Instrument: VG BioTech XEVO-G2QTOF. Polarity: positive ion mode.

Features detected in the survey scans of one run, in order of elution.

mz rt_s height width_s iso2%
173.156 294 1.5e2 3 -
608.295 294 1.4e2 3 -
778.364 294 3.4e2 4 -
811.343 295 2.4e2 3 -
567.236 295 2.2e2 2 -
158.000 295 1.6e2 2 -
197.118 295 1.5e2 5 -
793.339 295 1.9e2 3 -
505.190 295 1.8e2 3 -
433.116 295 1.2e2 2 -
505.202 295 3.0e2 3 -
428.200 295 1.8e2 1 -
425.159 295 1.6e2 2 -
459.314 295 2.3e2 2 -
547.200 295 1.9e2 3 -
113.964 295 1.8e2 1 -
255.167 295 1.7e2 2 -
182.986 295 1.6e2 1 -
308.081 296 1.3e2 2 -
157.159 296 1.3e2 1 -
469.257 296 2.1e2 2 -
153.126 296 1.8e2 2 -
424.295 296 1.7e2 3 -
237.151 296 1.5e2 2 -
199.986 296 1.3e2 3 -
142.123 296 1.2e2 2 -
459.308 296 3.8e2 2 -
484.271 296 3.5e2 4 -
309.219 296 3.4e2 1 -
130.965 296 3.2e2 1 -
171.993 296 2.8e2 1 -
792.354 296 2.3e2 6 -
839.313 296 1.6e2 7 -
549.220 296 3.1e2 2 -
169.975 296 3.1e2 8 -
209.154 296 1.4e2 2 -
345.245 296 3.9e2 7 -
423.296 296 3.9e2 3 -
592.287 296 2.7e2 3 -
406.284 296 2.1e2 2 -
